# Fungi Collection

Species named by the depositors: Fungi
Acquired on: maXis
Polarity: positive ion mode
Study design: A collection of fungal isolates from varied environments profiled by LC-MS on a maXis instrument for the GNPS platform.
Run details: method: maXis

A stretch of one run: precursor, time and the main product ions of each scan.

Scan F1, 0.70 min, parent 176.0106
| m/z | intensità |
| --- | --- |
| 148.006 | 3 |
| 147.007 | 16 |
| 146.009 | 72 |
| 138.998 | 6 |
| 138.004 | 12 |
| 137.003 | 73 |
| 125.014 | 10 |
| 119.918 | 2 |
| 117.005 | 12 |
| 116.007 | 100 |
| 115.974 | 2 |
| 108.995 | 6 |
| 107.997 | 8 |
| 107.001 | 67 |
| 101.003 | 5 |
| 100.987 | 4 |
| 99.990 | 5 |
| 98.992 | 5 |
| 97.995 | 56 |
| 90.984 | 3 |

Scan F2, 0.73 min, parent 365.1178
| m/z | intensità |
| --- | --- |
| 365.117 | 100 |
| 288.074 | 5 |
| 285.029 | 4 |
| 268.041 | 5 |
| 267.047 | 6 |
| 210.056 | 4 |
| 203.052 | 13 |
| 185.044 | 5 |
| 177.055 | 6 |

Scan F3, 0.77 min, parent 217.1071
| m/z | intensità |
| --- | --- |
| 217.108 | 17 |
| 178.005 | 5 |
| 177.008 | 8 |
| 176.010 | 24 |
| 155.012 | 2 |
| 148.004 | 4 |
| 147.007 | 18 |
| 146.009 | 100 |
| 141.001 | 2 |
| 140.006 | 5 |
| 138.998 | 6 |
| 138.000 | 26 |
| 137.002 | 75 |
| 129.993 | 2 |
| 125.013 | 6 |
| 118.000 | 4 |
| 117.004 | 8 |
| 116.006 | 46 |
| 108.995 | 6 |
| 107.998 | 5 |
| 107.001 | 45 |
| 99.992 | 6 |
| 98.992 | 4 |
| 97.995 | 19 |
| 91.983 | 2 |

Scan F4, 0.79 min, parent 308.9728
| m/z | intensità |
| --- | --- |
| 285.017 | 3 |
| 267.032 | 4 |
| 261.029 | 5 |
| 250.968 | 7 |
| 248.970 | 32 |
| 240.043 | 4 |
| 239.050 | 3 |
| 236.998 | 5 |
| 232.959 | 23 |
| 232.099 | 3 |
| 232.057 | 3 |
| 231.958 | 4 |
| 231.049 | 3 |
| 230.959 | 64 |
| 230.045 | 45 |
| 221.046 | 5 |
| 207.004 | 3 |
| 201.013 | 3 |
| 200.050 | 4 |
| 195.000 | 3 |
| 191.038 | 4 |
| 190.966 | 4 |
| 188.966 | 12 |
| 182.029 | 6 |
| 176.985 | 12 |
| 172.952 | 10 |
| 171.957 | 4 |
| 170.996 | 5 |
| 170.955 | 57 |
| 158.996 | 4 |
| 154.942 | 33 |
| 152.945 | 100 |
| 137.920 | 4 |
| 137.018 | 6 |
| 134.973 | 3 |
| 98.974 | 5 |

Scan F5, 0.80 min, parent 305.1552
| m/z | intensità |
| --- | --- |
| 291.035 | 9 |
| 279.031 | 14 |
| 273.014 | 8 |
| 269.052 | 7 |
| 267.018 | 15 |
| 266.086 | 9 |
| 262.070 | 8 |
| 261.025 | 16 |
| 248.983 | 17 |
| 237.007 | 11 |
| 230.959 | 9 |
| 230.047 | 100 |
| 225.007 | 14 |
| 221.051 | 8 |
| 219.022 | 7 |
| 204.039 | 9 |
| 200.038 | 8 |
| 189.045 | 16 |
| 188.981 | 18 |
| 188.962 | 13 |
| 185.059 | 14 |
| 184.008 | 9 |
| 182.037 | 9 |
| 177.062 | 24 |
| 176.992 | 28 |
| 176.051 | 14 |
| 170.996 | 16 |
| 158.985 | 8 |
| 152.946 | 20 |
| 148.005 | 14 |
| 147.003 | 12 |
| 145.021 | 13 |
| 134.983 | 7 |
| 131.010 | 9 |
| 119.021 | 8 |
| 98.972 | 33 |

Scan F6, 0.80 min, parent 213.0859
| m/z | intensità |
| --- | --- |
| 195.078 | 3 |
| 176.009 | 30 |
| 165.063 | 5 |
| 147.006 | 7 |
| 146.007 | 100 |
| 137.999 | 3 |
| 137.001 | 93 |
| 125.012 | 3 |
| 116.005 | 41 |
| 108.998 | 2 |
| 106.999 | 34 |
| 98.985 | 2 |
| 97.994 | 23 |

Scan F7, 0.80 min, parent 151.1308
| m/z | intensità |
| --- | --- |
| 151.129 | 27 |
| 148.108 | 7 |
| 141.015 | 6 |
| 139.019 | 5 |
| 138.991 | 4 |
| 137.114 | 6 |
| 136.109 | 14 |
| 135.103 | 100 |
| 134.096 | 29 |
| 132.000 | 6 |
| 131.015 | 5 |
| 127.844 | 5 |
| 123.050 | 5 |
| 123.009 | 23 |
| 120.991 | 4 |
| 120.081 | 14 |
| 118.059 | 4 |
| 117.073 | 4 |
| 114.007 | 13 |
| 110.992 | 5 |
| 109.012 | 12 |
| 108.083 | 4 |
| 107.082 | 7 |
| 104.997 | 5 |
| 101.011 | 13 |
| 100.004 | 4 |
| 92.000 | 9 |
| 90.998 | 5 |

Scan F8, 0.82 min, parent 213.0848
| m/z | intensità |
| --- | --- |
| 176.007 | 34 |
| 147.002 | 7 |
| 146.006 | 100 |
| 137.998 | 3 |
| 137.000 | 99 |
| 125.010 | 5 |
| 117.005 | 2 |
| 116.004 | 43 |
| 107.992 | 2 |
| 106.998 | 30 |
| 97.992 | 18 |

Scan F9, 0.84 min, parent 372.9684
| m/z | intensità |
| --- | --- |
| 372.969 | 19 |
| 355.965 | 10 |
| 355.917 | 6 |
| 354.948 | 31 |
| 314.952 | 9 |
| 313.971 | 7 |
| 312.967 | 23 |
| 310.979 | 5 |
| 297.952 | 7 |
| 297.099 | 7 |
| 296.951 | 13 |
| 295.954 | 12 |
| 295.111 | 7 |
| 294.957 | 100 |
| 292.962 | 14 |
| 278.943 | 14 |
| 277.938 | 9 |
| 276.940 | 56 |
| 260.929 | 7 |
| 260.897 | 7 |
| 258.939 | 46 |
| 250.965 | 11 |
| 246.918 | 6 |
| 243.076 | 5 |
| 236.986 | 11 |
| 234.952 | 18 |
| 232.948 | 8 |
| 230.963 | 5 |
| 218.964 | 8 |
| 218.925 | 7 |
| 216.946 | 12 |
| 214.940 | 19 |
| 200.922 | 6 |
| 198.934 | 6 |
| 154.939 | 11 |
| 136.932 | 36 |

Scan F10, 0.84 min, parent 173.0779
| m/z | intensità |
| --- | --- |
| 173.079 | 11 |
| 163.028 | 3 |
| 147.008 | 7 |
| 146.006 | 61 |
| 137.001 | 67 |
| 125.011 | 14 |
| 117.008 | 3 |
| 116.005 | 100 |
| 110.013 | 3 |
| 108.988 | 4 |
| 107.992 | 3 |
| 107.000 | 91 |
| 99.989 | 3 |
| 97.995 | 55 |
| 90.976 | 3 |

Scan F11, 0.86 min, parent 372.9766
| m/z | intensità |
| --- | --- |
| 372.974 | 15 |
| 355.953 | 8 |
| 354.962 | 32 |
| 314.950 | 7 |
| 312.968 | 30 |
| 310.977 | 9 |
| 296.997 | 8 |
| 296.954 | 26 |
| 296.116 | 6 |
| 295.963 | 20 |
| 295.082 | 5 |
| 294.964 | 100 |
| 292.969 | 10 |
| 278.961 | 10 |
| 277.952 | 20 |
| 276.949 | 54 |
| 260.932 | 14 |
| 259.931 | 9 |
| 258.938 | 50 |
| 250.962 | 6 |
| 236.991 | 8 |
| 234.964 | 7 |
| 234.938 | 7 |
| 232.958 | 23 |
| 218.982 | 7 |
| 218.934 | 8 |
| 216.948 | 15 |
| 214.948 | 26 |
| 206.015 | 6 |
| 179.001 | 9 |
| 172.937 | 8 |
| 161.073 | 6 |
| 154.946 | 9 |
| 146.010 | 5 |
| 136.997 | 6 |
| 136.934 | 19 |

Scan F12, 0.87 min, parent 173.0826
| m/z | intensità |
| --- | --- |
| 173.081 | 10 |
| 146.010 | 77 |
| 145.012 | 7 |
| 137.004 | 82 |
| 125.012 | 17 |
| 116.007 | 100 |
| 110.007 | 5 |
| 107.987 | 3 |
| 107.002 | 94 |
| 101.007 | 4 |
| 98.990 | 4 |
| 97.996 | 53 |
| 89.975 | 6 |
